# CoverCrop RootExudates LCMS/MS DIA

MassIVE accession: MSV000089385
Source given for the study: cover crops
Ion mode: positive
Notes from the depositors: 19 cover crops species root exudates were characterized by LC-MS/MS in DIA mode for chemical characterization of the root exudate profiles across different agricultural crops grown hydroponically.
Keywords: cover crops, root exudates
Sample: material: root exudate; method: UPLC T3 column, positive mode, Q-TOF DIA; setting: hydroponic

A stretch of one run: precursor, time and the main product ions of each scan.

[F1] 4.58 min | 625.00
Abundant: m/z 449.310 273.168
Less abundant: m/z 311.184 450.313 285.077 337.210 523.272 270.053 465.270 524.253 114.092 566.259 479.247 351.178 621.384
Low abundance: m/z 537.253 441.247 84.960 149.023 436.279 399.199 201.047 207.067 287.057 293.137 279.093 484.257 296.147 350.241 509.292 274.172 191.108 381.189 493.228 91.054 151.040

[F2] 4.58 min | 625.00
Abundant: m/z 449.310
Less abundant: m/z 273.168 450.313 311.183 566.258 465.268 285.077 523.272 270.053 621.384 479.246 524.253 337.210 351.179 114.092
Low abundance: m/z 537.253 149.023 509.294 84.960 441.246 296.147 350.242 567.262 279.095 484.255 201.048 436.279 493.228 287.056 207.067 191.107 91.055 274.172 293.136 151.040 466.273

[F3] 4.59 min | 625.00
Abundant: m/z 449.310
Less abundant: m/z 566.258 465.269 273.168 450.314 311.184 523.273 479.247 621.384 285.077 524.256 270.053 351.178 567.262 537.252 296.148 509.292
Low abundance: m/z 441.246 114.092 84.960 350.241 149.023 466.273 493.228 201.047 484.255 337.210 279.095 506.237 91.055 293.139 622.388 133.087 487.159 151.040 287.057

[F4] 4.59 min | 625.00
Abundant: m/z 449.310 566.259 465.268 479.247
Less abundant: m/z 523.272 621.383 311.183 273.168 450.313 567.263 351.178 509.292 524.262 296.148 537.252 506.237 441.247 285.076 84.960 466.273 114.092 350.242 588.411 622.387 279.095 270.053 201.048 589.228
Low abundance: m/z 360.176 149.024 493.225 91.055 287.056 487.160 365.194 151.040

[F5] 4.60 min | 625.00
Abundant: m/z 566.258 449.310 465.268 479.247
Less abundant: m/z 523.273 621.384 311.184 567.262 351.179 509.293 273.169 441.246 506.237 588.410 537.253 450.313 296.148 84.960 466.272 114.092 589.228 582.232 399.200 350.242 91.055 365.194 507.242 622.389 201.047 287.056 307.154 279.095 151.040 493.225 381.191
Low abundance: m/z 133.087

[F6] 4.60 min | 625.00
Abundant: m/z 566.258 465.268 479.246
Less abundant: m/z 567.262 449.310 621.384 509.292 523.273 311.183 351.178 588.410 506.237 441.246 466.273 537.253 399.200 296.149 273.168 582.235 84.960 493.230 507.242 365.195 307.154 114.092 287.056 201.048 622.388 149.025
Low abundance: m/z 91.055 350.242 279.095 147.118 480.250 457.237 589.229

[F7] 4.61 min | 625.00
Abundant: m/z 566.258 465.267 479.247
Less abundant: m/z 509.293 567.261 621.385 311.183 351.178 523.273 466.272 506.237 588.410 441.247 537.253 399.199 449.309 582.233 493.229 84.960 296.148 149.024 114.092 365.195 279.094 201.047 507.241
Low abundance: m/z 287.056 307.153 622.391 200.071 480.251 273.168 350.242 147.117 457.239 510.299

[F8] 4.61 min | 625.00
Abundant: m/z 465.267 566.258 479.247
Less abundant: m/z 509.293 621.384 311.184 567.262 466.271 523.273 351.178 506.237 588.410 537.253 441.246 149.024 84.960 200.071 582.230 287.056
Low abundance: m/z 279.094 350.243 622.386 493.227 201.047 507.241 307.153 114.092 365.195 399.200 457.239 480.251 147.117 436.279 391.231 495.276 305.100

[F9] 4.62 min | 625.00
Abundant: m/z 465.268 566.258 479.247
Less abundant: m/z 621.385 311.184 567.262 509.293 466.272 523.273 351.179 506.237 149.024 588.411 200.071 622.388 537.253 305.101 493.229 436.280 480.251
Low abundance: m/z 84.960 350.242 365.195 582.234 495.278 114.092 391.231 201.048 287.057 441.248 279.094 307.153 507.241 91.055 147.117 448.279

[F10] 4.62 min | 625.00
Abundant: m/z 566.258 465.268 479.247 621.384
Less abundant: m/z 567.262 311.184 466.272 523.273 506.237 200.071 351.178 149.024 305.100 509.290 622.388 588.410 537.253 480.250 365.194 493.229 448.279 391.230 495.278 84.960 582.233 436.280
Low abundance: m/z 114.092 147.117 287.056 350.243 91.055 201.048 507.241 279.094 481.248 322.203

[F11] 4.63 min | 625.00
Abundant: m/z 566.258 465.267 479.247 621.384
Less abundant: m/z 567.262 506.236 200.071 523.273 351.179 305.100 149.024 311.184 466.272 622.388 365.194 588.411 493.229 480.250 582.232 391.230 448.279
Low abundance: m/z 147.117 537.252 287.057 507.241 193.123 84.960 322.201 307.153 114.092 133.088 568.265 495.277 201.047 279.094 91.055

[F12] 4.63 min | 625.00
Abundant: m/z 566.258 465.268 479.247
Less abundant: m/z 567.261 621.384 506.237 200.071 305.100 149.024 351.178 466.272 523.273 582.232 365.194
Low abundance: m/z 480.251 493.229 622.386 147.117 588.409 391.231 287.055 507.240 537.253 311.183 448.279 193.123 322.202 568.265 84.960 133.087 201.048 481.250 279.094 91.055 307.152 112.113

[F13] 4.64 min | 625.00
Abundant: m/z 566.258 465.268
Less abundant: m/z 479.248 567.262 506.237 621.384 200.071 466.271 305.101 149.024 582.232 351.178
Low abundance: m/z 287.056 365.194 147.117 493.228 523.273 480.251 622.388 507.240 193.123 322.202 391.231 588.411 568.263 133.087 537.253 448.279 84.960 279.095 311.184 201.049 481.252

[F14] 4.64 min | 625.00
Abundant: m/z 566.258 465.268
Less abundant: m/z 479.247 567.261 621.384 506.237 200.071 466.272 305.101 149.024 287.057 351.179 582.232
Low abundance: m/z 391.231 493.230 147.117 365.194 322.202 193.123 133.087 480.251 622.387 568.264 507.241 523.273 588.411 481.253 537.253 84.960 311.184 562.394 279.094 91.055 448.280 201.048 151.040

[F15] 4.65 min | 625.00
Abundant: m/z 465.268 566.258 479.247
Less abundant: m/z 621.384 567.262 200.071 466.272 305.101 149.024 506.236 287.056 351.179 391.230 133.087 622.388 582.233 365.194
Low abundance: m/z 493.228 562.395 480.250 481.251 588.410 147.117 322.202 523.275 507.241 311.185 193.123 84.960 537.252 151.040 568.264 279.095 112.112 201.048 457.235

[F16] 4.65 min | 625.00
Abundant: m/z 465.267 566.258 479.247 621.384
Less abundant: m/z 305.101 200.071 149.024 466.272 567.261 351.179 287.056 391.230 506.237 622.386 562.395 133.087 365.194 493.228
Low abundance: m/z 480.251 588.410 84.960 481.249 311.183 523.272 537.254 151.040 279.094 582.233 267.157 201.047 507.240 525.290 112.112 89.060 91.055 147.117

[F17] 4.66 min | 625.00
Abundant: m/z 465.268 479.247 621.384 305.100 200.071
Less abundant: m/z 149.024 566.259 466.272 391.231 351.178 622.388 562.394 133.087 365.194 588.410 287.056 493.229
Low abundance: m/z 480.250 84.960 523.273 567.261 151.040 267.157 201.048 306.104 89.061 114.092 311.184 279.095 525.288 419.225 295.061 177.113 481.263 91.054 537.253

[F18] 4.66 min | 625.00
Abundant: m/z 465.268 479.247 305.101 200.071 149.024
Less abundant: m/z 621.384 466.272 391.231 562.395 133.087 351.179 588.410 365.193 622.388 566.258 480.250 523.272 481.253
Low abundance: m/z 287.056 493.227 84.960 267.157 89.060 419.225 151.040 306.104 525.288 201.048 177.113 201.075 114.092 454.329 279.094 207.066 282.148 537.255

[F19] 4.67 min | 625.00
Abundant: m/z 465.267 479.247 200.071
Less abundant: m/z 305.100 149.024 621.384 466.272 133.087 391.230 562.395 365.194 588.410 351.178 481.255
Low abundance: m/z 523.273 480.251 622.386 89.060 525.287 419.225 493.226 177.112 151.039 84.960 340.178 279.095 306.104 441.248 201.075 201.048 156.079 282.149 287.056 267.157 467.273 501.232

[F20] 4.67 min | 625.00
Abundant: m/z 465.268 479.247
Less abundant: m/z 200.071 466.271 149.024 305.101 621.384 133.086 391.230 562.395 365.194 481.256
Low abundance: m/z 351.179 480.251 588.410 523.274 89.060 177.112 525.289 419.226 340.179 622.387 493.228 84.960 151.040 441.248 501.231 201.048 467.273 279.095 282.150 569.316 114.092 207.068

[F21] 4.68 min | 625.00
Abundant: m/z 465.268 479.247
Less abundant: m/z 466.272 200.071 305.101 149.024 133.087 621.384 562.394 365.194 391.230 480.251
Low abundance: m/z 481.254 351.179 177.111 419.225 523.273 525.288 493.228 89.060 340.179 588.410 84.960 501.229 441.247 467.273 622.388 151.040 201.048 317.194 279.095 563.398 454.328

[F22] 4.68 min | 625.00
Abundant: m/z 465.267 479.247
Less abundant: m/z 466.271 562.393 305.100 149.023 365.194 621.384 133.087 480.250 200.071 391.230
Low abundance: m/z 419.225 481.252 351.178 523.273 454.328 177.110 493.227 501.229 89.060 84.960 525.287 563.397 340.179 317.194 114.092 279.095 151.040 441.248 224.143 467.273 201.048

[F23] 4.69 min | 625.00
Abundant: m/z 465.268 479.247
Less abundant: m/z 562.394 466.271 365.194 305.101 149.024 480.251 454.328 419.226 621.384 391.230
Low abundance: m/z 563.398 493.227 523.273 133.086 351.178 177.106 481.251 200.071 501.230 317.194 224.144 114.092 84.960 201.048 279.095 307.152 467.272 537.252 151.040 89.060 441.247 583.330

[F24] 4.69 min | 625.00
Abundant: m/z 465.267 479.247 562.394
Less abundant: m/z 466.271 365.194 305.101 149.023 454.328 563.396 480.250 493.229 419.225
Low abundance: m/z 391.231 523.273 177.106 621.385 133.087 317.194 501.229 351.178 114.092 84.960 481.249 307.153 200.071 279.094 224.143 201.048 467.272 337.210 151.039 537.252 208.112 382.188 112.113

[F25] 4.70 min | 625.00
Abundant: m/z 465.267 479.246 562.394
Less abundant: m/z 466.271 365.194 149.024 305.100 563.397 454.328 480.249
Low abundance: m/z 493.230 419.226 317.194 391.230 177.105 523.273 84.960 114.092 351.179 200.071 501.230 337.211 481.246 307.152 279.094 201.048 382.188 133.086 467.271 366.197 207.101 151.040 441.247 208.112

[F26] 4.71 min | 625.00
Abundant: m/z 465.268 479.247
Less abundant: m/z 562.394 466.271 365.194 305.100 149.023 563.397
Low abundance: m/z 493.230 200.071 480.251 317.194 337.210 177.103 419.225 114.092 454.328 391.231 84.960 307.153 467.273 207.099 481.244 523.273 567.300 382.189 265.141 501.231 151.040 279.093 351.179 208.112 201.048

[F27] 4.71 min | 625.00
Abundant: m/z 465.267 479.247
Less abundant: m/z 562.394 305.100 365.194 149.024 466.271 200.071 563.397
Low abundance: m/z 317.194 337.211 177.104 480.251 493.232 114.092 382.189 84.960 567.297 207.099 307.152 419.225 265.142 366.197 208.111 351.179 279.093 391.231 247.059 112.113 467.272 201.047 481.245 151.040 493.265 255.067 133.087

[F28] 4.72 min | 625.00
Abundant: m/z 465.268 479.247
Less abundant: m/z 305.101 149.024 365.194 562.394 466.272 200.071 177.103 337.210 317.194 382.188 567.299 563.397 493.259
Low abundance: m/z 114.092 84.960 207.099 480.250 307.152 265.143 255.067 247.058 351.179 366.199 151.040 441.248 133.087 279.094 306.105 201.048 207.066 499.122 208.113 523.273 112.113

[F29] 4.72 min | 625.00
Abundant: m/z 465.267 149.023 305.100 365.194 479.247 200.071 562.394
Less abundant: m/z 177.103 337.210 466.271 317.193 567.299 382.187 114.092 255.066 207.100 307.153 84.960 563.397 265.141 480.250 351.180 493.259 279.093 201.048 151.040 112.112 247.058
Low abundance: m/z 366.197 195.112 441.247 581.279 499.122 315.087 207.067 306.104

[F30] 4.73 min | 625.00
Abundant: m/z 465.267 305.100 365.194 149.024 200.071 479.247 562.394 337.210 317.194 177.103
Less abundant: m/z 567.300 114.092 255.066 307.153 466.271 207.099 563.397 84.960 265.142 112.113 499.122 351.178 382.188 493.262 441.245 366.198 315.087 279.094 581.279 151.039 436.279 195.113 201.048 247.058 523.273 311.183

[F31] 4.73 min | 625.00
Abundant: m/z 365.194 200.071 305.100 562.393 149.024 337.210 465.267 479.246 317.194 567.300 255.066
Less abundant: m/z 114.092 177.103 307.153 563.397 499.122 441.245 315.087 112.113 366.197 84.960 207.099 351.179 581.280 201.048 523.272 247.059 265.142 279.094 311.183 151.039 493.262 436.279 306.104 382.190 156.081

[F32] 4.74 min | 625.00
Abundant: m/z 562.394 365.194 200.071 305.100 149.024 337.210 255.066
Less abundant: m/z 317.194 499.122 567.298 563.398 315.087 114.092 307.152 479.246 465.266 441.247 177.104 523.273 366.198 84.960 311.183 581.277 351.179 279.094 436.279 207.100 509.295 201.048 151.040 247.058 112.113 265.142 347.182 201.075 493.262

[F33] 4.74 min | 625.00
Abundant: m/z 562.394 365.194 200.071 149.024 305.100 499.122
Less abundant: m/z 337.211 563.397 315.088 255.066 307.152 567.298 317.194 509.293 114.092 441.246 366.197 311.184 523.273 84.960 479.246 156.081 581.278 201.048 351.179 207.100 279.095 347.184 151.040 201.074 91.055 112.113 553.319 265.141
Low abundance: m/z 483.222 436.278

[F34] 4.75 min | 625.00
Abundant: m/z 200.071 365.194 562.394
Less abundant: m/z 499.122 307.152 509.294 305.100 563.397 567.299 149.024 315.087 317.194 255.066 311.183 441.246 523.273 366.198 156.080 114.092 201.074 84.960 337.210 553.319 581.279 347.184 479.245 201.047 279.095 351.179
Low abundance: m/z 91.055 151.040 207.101 265.142 184.074 128.062 337.070

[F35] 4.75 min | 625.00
Abundant: m/z 200.071 365.194 562.395
Less abundant: m/z 509.293 307.152 317.194 523.273 499.122 567.299 563.397 366.198 441.246 149.024 311.184 315.086 156.081 305.100 255.066 201.074 553.320 114.092 84.960 347.184 581.278
Low abundance: m/z 201.048 479.246 279.094 128.063 351.179 569.185 91.055 151.040 184.075 335.234 510.297 301.073

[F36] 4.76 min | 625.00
Abundant: m/z 200.071 365.194 562.394 509.294
Less abundant: m/z 307.153 523.273 317.194 441.246 366.197 567.299 553.319 563.397 149.024 201.074 311.184 581.279 156.080 84.961 114.092 347.183 569.186 499.123
Low abundance: m/z 510.298 279.094 301.072 305.101 201.047 315.087 151.040 255.066 479.245 91.055 335.234 128.064 184.073 351.179

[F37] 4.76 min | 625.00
Abundant: m/z 365.194 200.071 562.394 509.293
Less abundant: m/z 523.273 307.152 441.246 553.319 317.194 567.299 366.198 563.397 149.024 84.960 581.278 201.075 301.072 569.185 311.184 114.091 201.048 510.298 279.094 156.080 347.184 133.087 91.054 443.230
Low abundance: m/z 305.101 335.233 154.065 151.040 479.247 350.243 537.253 525.281

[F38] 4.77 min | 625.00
Abundant: m/z 365.193 200.071 509.294 562.394 523.273 441.246
Less abundant: m/z 317.194 307.152 553.319 567.299 563.397 366.198 149.023 301.072 581.279 510.298 133.087 114.092 350.242 84.960 443.227 279.094 525.280 311.183 201.048 537.255 362.191 305.100 347.184 201.075 569.184 151.039 463.326 156.080 569.311 524.277

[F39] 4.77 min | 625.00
Abundant: m/z 509.293 365.194 562.394 200.071 523.273 441.246
Less abundant: m/z 307.152 567.298 317.194 510.298 563.397 301.072 443.227 553.319 149.024 366.198 362.191 133.087 350.241 581.278 114.092 84.960 525.279 463.326 311.184 279.094 201.047 537.256 305.101 524.277 569.312 151.039
Low abundance: m/z 318.255 347.183 91.055 369.225

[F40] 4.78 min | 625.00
Abundant: m/z 509.293 562.394 365.194 523.273
Less abundant: m/z 441.247 510.297 301.072 200.071 567.299 307.153 563.397 443.227 317.194 133.087 525.282 362.192 581.280 114.092 463.326 311.184 84.960 366.199 149.024 279.094 350.242 201.047 318.254 537.255 524.278 569.315 539.304
Low abundance: m/z 151.040 369.225 553.321 286.047 347.184
